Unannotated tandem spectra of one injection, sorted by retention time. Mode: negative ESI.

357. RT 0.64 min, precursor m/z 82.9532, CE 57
main peaks: 82.953
other peaks: 51.677 53.504 63.708 66.958 72.964

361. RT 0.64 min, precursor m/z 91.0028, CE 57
main peaks: 53.330 58.954 59.343 59.544 75.971 82.324 88.892

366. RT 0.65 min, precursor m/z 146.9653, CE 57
main peaks: 61.987
other peaks: 87.924 102.948 123.945

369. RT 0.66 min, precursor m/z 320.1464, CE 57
main peaks: 61.987
other peaks: 51.711 72.727 82.446 253.475 257.151

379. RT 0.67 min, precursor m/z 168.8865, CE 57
main peaks: 122.893
other peaks: 61.987

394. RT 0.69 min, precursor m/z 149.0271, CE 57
main peaks: 66.040 71.232 78.369

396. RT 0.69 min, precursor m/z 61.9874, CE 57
main peaks: 61.987

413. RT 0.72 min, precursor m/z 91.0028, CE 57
main peaks: 56.765 63.336

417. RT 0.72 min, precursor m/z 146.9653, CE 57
main peaks: 61.987
other peaks: 102.948 123.946

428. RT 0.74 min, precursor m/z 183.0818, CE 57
main peaks: 139.092 183.082
other peaks: 68.995 112.985 139.050

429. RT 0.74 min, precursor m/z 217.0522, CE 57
main peaks: 61.987 115.020 124.890 188.894 217.052
other peaks: 71.013 89.024 145.030 187.042

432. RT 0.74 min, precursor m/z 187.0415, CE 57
main peaks: 115.020 187.042
other peaks: 116.995 142.963

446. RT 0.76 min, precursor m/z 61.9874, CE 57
main peaks: 61.987

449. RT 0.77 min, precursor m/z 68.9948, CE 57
main peaks: 68.995
other peaks: 56.656 58.402 60.842 64.486

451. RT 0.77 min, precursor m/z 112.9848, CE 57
main peaks: 68.995

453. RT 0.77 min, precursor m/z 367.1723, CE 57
main peaks: 84.331 183.082 268.201 365.284

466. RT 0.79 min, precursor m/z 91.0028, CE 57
main peaks: 53.755 62.112 87.205

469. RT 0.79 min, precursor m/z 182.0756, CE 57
main peaks: 138.056 138.085 182.076
other peaks: 108.045 128.892

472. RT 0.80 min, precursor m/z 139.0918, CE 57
main peaks: 139.092
other peaks: 65.952 111.008 115.053

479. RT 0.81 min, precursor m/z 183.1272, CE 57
main peaks: 139.092

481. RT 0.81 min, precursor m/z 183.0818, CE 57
main peaks: 139.092 183.082

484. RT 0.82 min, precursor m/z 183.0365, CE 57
main peaks: 139.092

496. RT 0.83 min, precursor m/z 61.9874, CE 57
main peaks: 61.987

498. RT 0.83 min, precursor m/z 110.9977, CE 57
main peaks: 90.988 92.871 99.079

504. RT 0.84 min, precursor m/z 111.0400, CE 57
main peaks: 54.436 58.382 61.348 89.927 93.248

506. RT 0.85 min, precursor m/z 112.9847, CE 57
main peaks: 68.995

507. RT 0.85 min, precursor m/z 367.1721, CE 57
main peaks: 83.000 183.082 271.041
other peaks: 71.078 171.858

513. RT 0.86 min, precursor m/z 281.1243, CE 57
main peaks: 89.944 121.959 124.882 129.024

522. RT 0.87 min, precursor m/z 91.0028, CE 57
main peaks: 53.887 59.528 71.197 80.069 82.354

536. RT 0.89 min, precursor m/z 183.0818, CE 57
main peaks: 139.092 183.082

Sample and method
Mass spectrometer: Thermo Q Exactive HF hybrid Orbitrap
Preparation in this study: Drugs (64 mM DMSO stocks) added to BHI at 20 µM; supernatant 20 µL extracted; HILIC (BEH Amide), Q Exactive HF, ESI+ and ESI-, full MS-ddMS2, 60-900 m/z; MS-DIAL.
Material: bacterial growth medium
Run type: medium control
Medium: Brain Heart Infusion
Dose: 20 µM
Sample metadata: factor: Clarithromycin
Project: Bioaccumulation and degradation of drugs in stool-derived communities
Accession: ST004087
